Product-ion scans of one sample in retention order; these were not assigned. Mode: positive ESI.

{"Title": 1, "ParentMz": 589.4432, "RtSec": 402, "data": [[155.071, 43], [193.082, 48], [447.344, 44], [572.436, 43], [587.409, 99], [587.501, 100]]}

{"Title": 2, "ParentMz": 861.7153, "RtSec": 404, "data": [[193.082, 8], [211.105, 5], [237.109, 6], [311.149, 7], [434.355, 7], [435.342, 29], [447.339, 6], [449.297, 5], [449.361, 100], [450.365, 18], [451.359, 5], [507.405, 9], [559.469, 5], [859.702, 32]]}

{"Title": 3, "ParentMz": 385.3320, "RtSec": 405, "data": [[179.068, 3], [183.063, 5], [255.121, 9], [312.327, 26], [313.333, 8], [314.333, 6], [382.405, 77], [383.408, 100]]}

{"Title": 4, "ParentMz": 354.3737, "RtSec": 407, "data": [[179.071, 5], [354.373, 100]]}

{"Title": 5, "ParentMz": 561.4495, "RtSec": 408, "data": [[192.134, 81], [225.117, 59], [283.115, 71], [319.229, 79], [435.346, 65], [503.359, 60], [559.289, 63], [559.399, 90], [559.442, 100], [559.493, 96]]}

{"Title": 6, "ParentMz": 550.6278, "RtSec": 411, "data": [[167.105, 1], [237.110, 1], [251.084, 1], [298.344, 3], [323.220, 1], [393.298, 13], [394.299, 3], [411.330, 1], [421.332, 7], [422.332, 3], [547.372, 1], [548.443, 2], [548.608, 1], [550.629, 100]]}

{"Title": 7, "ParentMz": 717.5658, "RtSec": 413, "data": [[159.118, 4], [199.149, 2], [209.133, 4], [211.149, 7], [213.163, 6], [225.160, 2], [227.142, 6], [227.179, 4], [228.143, 2], [229.157, 4], [241.195, 4], [303.232, 3], [319.242, 11], [320.243, 2], [337.252, 19], [338.256, 5], [355.262, 3], [411.326, 100], [412.329, 36], [413.335, 4], [555.439, 2]]}

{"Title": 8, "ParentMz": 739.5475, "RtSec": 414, "data": [[153.053, 4], [181.084, 6], [207.136, 4], [209.079, 6], [267.117, 4], [309.130, 7], [355.263, 7], [412.328, 5], [451.316, 38], [452.322, 10], [595.436, 25], [596.430, 15], [597.436, 5], [679.517, 4], [737.497, 14], [739.546, 100]]}

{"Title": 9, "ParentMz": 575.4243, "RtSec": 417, "data": [[149.135, 3], [183.066, 2], [253.140, 3], [411.328, 2], [428.390, 6], [429.394, 3], [431.317, 16], [432.315, 6], [573.289, 2], [573.389, 2], [575.419, 100]]}

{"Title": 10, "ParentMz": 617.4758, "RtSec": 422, "data": [[255.118, 8], [269.139, 8], [289.939, 8], [309.951, 9], [329.156, 11], [331.951, 23], [337.237, 65], [338.242, 15], [351.958, 10], [393.966, 21], [413.989, 14], [455.987, 33], [472.379, 8], [475.994, 37], [477.991, 31], [489.393, 10], [490.386, 10], [540.004, 100], [558.016, 38], [614.505, 8], [615.454, 10], [615.501, 13], [615.530, 14], [617.476, 77]]}

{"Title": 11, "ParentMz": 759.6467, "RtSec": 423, "data": [[291.090, 5], [291.127, 10], [293.138, 4], [295.117, 8], [295.151, 10], [297.137, 10], [329.157, 6], [337.255, 7], [411.327, 8], [489.394, 13], [490.398, 4], [491.399, 11], [757.565, 7], [757.598, 7], [759.647, 100]]}

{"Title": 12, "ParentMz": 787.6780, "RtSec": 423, "data": [[171.136, 5], [319.153, 5], [319.187, 4], [321.168, 6], [321.200, 4], [323.115, 6], [323.148, 14], [325.124, 4], [325.163, 4], [477.394, 5], [489.398, 5], [640.462, 5], [784.560, 10], [785.592, 4], [787.675, 100]]}

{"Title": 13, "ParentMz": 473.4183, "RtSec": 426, "data": [[193.083, 49], [195.100, 71], [255.122, 97], [267.118, 88], [271.113, 50], [287.257, 100], [288.260, 50], [305.156, 65], [325.163, 63], [329.303, 100], [471.329, 81]]}

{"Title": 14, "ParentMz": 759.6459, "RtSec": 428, "data": [[164.079, 1], [179.067, 1], [189.082, 1], [205.086, 1], [209.084, 1], [251.093, 1], [355.261, 1], [369.279, 1], [443.233, 1], [453.244, 1], [491.407, 8], [492.404, 2], [657.561, 1], [756.562, 1], [757.574, 2], [757.628, 2], [759.646, 100]]}

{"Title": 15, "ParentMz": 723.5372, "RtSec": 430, "data": [[251.114, 1], [293.168, 1], [336.175, 1], [423.188, 1], [435.192, 1], [507.253, 1], [577.405, 7], [578.406, 1], [579.414, 1], [580.429, 1], [607.388, 1], [721.383, 2], [721.518, 20], [723.537, 100]]}

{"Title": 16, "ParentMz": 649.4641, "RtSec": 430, "data": [[195.101, 2], [197.075, 2], [209.081, 3], [223.094, 4], [235.139, 2], [281.179, 2], [307.188, 5], [323.215, 4], [325.208, 2], [349.232, 11], [350.238, 3], [363.250, 3], [391.283, 5], [395.238, 3], [395.277, 2], [396.244, 2], [447.341, 3], [479.332, 9], [480.334, 2], [491.331, 2], [505.347, 15], [506.359, 4], [647.319, 2], [647.358, 3], [647.449, 7], [647.521, 2], [649.462, 100]]}

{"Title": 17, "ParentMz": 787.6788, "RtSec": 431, "data": [[171.139, 2], [207.134, 2], [213.167, 4], [227.143, 4], [227.182, 3], [237.221, 3], [245.155, 4], [246.156, 2], [255.229, 2], [319.245, 10], [333.276, 4], [335.233, 4], [337.129, 3], [337.253, 18], [338.255, 4], [355.265, 17], [356.271, 6], [477.391, 6], [515.420, 3], [577.463, 3], [609.488, 35], [610.485, 15], [611.494, 5], [783.565, 9], [784.564, 40], [784.669, 3], [785.474, 4], [785.565, 17], [785.649, 4], [787.678, 100]]}

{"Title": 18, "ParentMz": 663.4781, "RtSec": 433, "data": [[193.082, 3], [195.102, 3], [237.110, 4], [251.126, 4], [265.140, 7], [377.312, 2], [421.332, 6], [422.322, 2], [429.295, 6], [430.297, 5], [435.347, 4], [436.348, 3], [443.308, 6], [495.263, 2], [519.367, 7], [520.366, 3], [523.390, 4], [535.399, 7], [549.408, 5], [550.420, 4], [627.462, 5], [661.367, 3], [661.468, 5], [663.477, 100]]}

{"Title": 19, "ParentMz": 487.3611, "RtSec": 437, "data": [[179.105, 2], [181.083, 2], [195.094, 2], [267.118, 2], [281.136, 3], [287.256, 10], [329.304, 3], [342.315, 7], [343.319, 81], [344.323, 18], [345.326, 3], [485.305, 2], [485.345, 3], [487.361, 100]]}

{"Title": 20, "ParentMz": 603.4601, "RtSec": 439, "data": [[167.107, 1], [189.089, 1], [211.093, 1], [281.173, 48], [282.178, 6], [283.177, 1], [309.204, 28], [310.209, 4], [311.209, 1], [317.237, 2], [345.276, 4], [346.282, 1], [416.285, 2], [459.347, 14], [460.349, 5], [561.411, 2], [601.477, 3], [603.461, 100]]}

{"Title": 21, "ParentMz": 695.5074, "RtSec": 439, "data": [[195.099, 5], [238.122, 4], [267.127, 5], [295.155, 4], [365.195, 5], [692.459, 6], [693.477, 41], [695.507, 100]]}

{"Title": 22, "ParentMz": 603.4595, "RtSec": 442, "data": [[197.077, 13], [447.346, 14], [459.346, 58], [460.348, 16], [601.433, 22], [603.460, 100]]}

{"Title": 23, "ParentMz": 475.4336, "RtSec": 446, "data": [[235.130, 3], [289.273, 8], [331.317, 9], [473.345, 100], [475.431, 5]]}

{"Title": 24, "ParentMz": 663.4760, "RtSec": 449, "data": [[189.090, 5], [197.080, 3], [281.172, 4], [395.239, 9], [405.295, 9], [519.371, 6], [661.537, 11], [663.467, 100]]}

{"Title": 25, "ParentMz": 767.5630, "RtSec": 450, "data": [[193.083, 2], [311.115, 1], [361.264, 1], [367.172, 1], [623.450, 32], [624.454, 15], [625.455, 3], [764.573, 1], [765.537, 4], [767.564, 100]]}

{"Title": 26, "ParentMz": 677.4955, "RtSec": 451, "data": [[151.072, 2], [179.068, 2], [251.124, 3], [281.170, 2], [309.204, 6], [323.223, 2], [335.218, 5], [337.165, 2], [343.181, 2], [363.252, 2], [365.194, 6], [377.262, 2], [391.281, 18], [392.288, 6], [407.319, 2], [449.364, 4], [465.320, 9], [466.324, 3], [479.340, 3], [533.376, 4], [537.411, 8], [547.397, 12], [548.403, 3], [563.432, 5], [564.429, 3], [674.621, 2], [675.511, 4], [677.494, 100]]}

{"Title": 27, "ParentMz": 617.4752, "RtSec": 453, "data": [[147.117, 1], [163.074, 1], [165.128, 2], [167.143, 1], [179.139, 1], [181.076, 1], [195.175, 1], [245.228, 2], [263.239, 5], [281.170, 5], [282.172, 1], [303.238, 1], [309.199, 2], [323.220, 16], [393.969, 4], [415.275, 1], [415.974, 1], [447.346, 5], [448.345, 4], [455.988, 3], [473.361, 38], [474.364, 14], [475.370, 2], [475.988, 3], [477.993, 3], [531.250, 1], [540.006, 8], [558.015, 2], [615.492, 2], [617.475, 100]]}

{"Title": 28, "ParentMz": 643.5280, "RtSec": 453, "data": [[207.100, 2], [209.082, 2], [237.114, 2], [303.231, 6], [321.239, 29], [322.246, 8], [345.265, 3], [447.343, 18], [448.347, 4], [501.397, 13], [502.392, 3], [577.444, 4], [601.478, 2], [641.323, 3], [641.555, 3], [643.529, 100]]}

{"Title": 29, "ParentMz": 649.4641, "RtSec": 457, "data": [[647.522, 100]]}

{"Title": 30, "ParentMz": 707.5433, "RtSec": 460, "data": [[165.053, 1], [195.100, 1], [197.077, 1], [209.081, 2], [237.111, 2], [251.126, 1], [293.137, 1], [295.149, 2], [309.205, 1], [337.132, 1], [365.184, 1], [377.265, 2], [391.284, 2], [493.347, 1], [507.365, 2], [535.395, 2], [549.433, 1], [561.410, 5], [562.417, 2], [563.406, 1], [705.332, 1], [705.426, 1], [705.527, 23], [707.542, 100]]}

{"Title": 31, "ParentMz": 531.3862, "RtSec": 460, "data": [[181.079, 2], [197.071, 2], [349.166, 2], [366.374, 6], [367.391, 2], [388.359, 4], [529.368, 4], [529.416, 3], [531.386, 100]]}

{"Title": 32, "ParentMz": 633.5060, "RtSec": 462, "data": [[309.203, 10], [310.208, 2], [421.329, 44], [422.336, 11], [423.336, 3], [435.341, 1], [449.358, 2], [489.389, 2], [631.492, 18], [633.507, 100]]}

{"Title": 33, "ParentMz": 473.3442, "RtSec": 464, "data": [[331.320, 5], [471.365, 7], [473.344, 100]]}

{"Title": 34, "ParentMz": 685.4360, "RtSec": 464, "data": [[685.294, 1], [685.436, 100]]}

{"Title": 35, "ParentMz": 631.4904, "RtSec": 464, "data": [[181.089, 2], [195.101, 2], [255.121, 2], [269.136, 2], [309.206, 50], [310.209, 6], [323.217, 10], [324.222, 3], [325.224, 2], [329.161, 2], [331.261, 2], [337.235, 12], [338.243, 2], [421.339, 2], [487.377, 11], [488.382, 5], [589.446, 2], [631.490, 100]]}

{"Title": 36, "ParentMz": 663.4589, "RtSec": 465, "data": [[383.138, 9], [439.204, 35], [440.207, 10], [495.266, 100], [496.270, 33], [497.270, 6], [551.328, 64], [552.333, 23], [553.339, 4], [607.390, 39], [608.395, 13], [609.401, 4], [660.525, 3], [661.528, 2], [663.463, 36]]}

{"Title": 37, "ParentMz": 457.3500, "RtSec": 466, "data": [[255.117, 3], [457.349, 100]]}

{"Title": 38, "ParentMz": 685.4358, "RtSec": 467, "data": [[195.102, 1], [685.436, 100]]}

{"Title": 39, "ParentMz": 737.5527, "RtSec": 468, "data": [[439.209, 3], [495.265, 7], [551.326, 16], [593.441, 38], [594.436, 15], [607.394, 10], [663.456, 8], [735.485, 4], [737.552, 100]]}

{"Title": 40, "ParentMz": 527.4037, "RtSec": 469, "data": [[189.087, 100], [209.079, 8], [223.093, 8], [383.290, 13], [525.311, 8], [527.406, 63]]}

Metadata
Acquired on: maXis
Run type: standard
Method: LC-MS/MS, maXis Q-ToF, positive mode
Material: synthetic acyl ester mixture with fatty acid C8:0
Title: Synthetic mixtures of acyl esters
Keywords: acyl esters, lipid
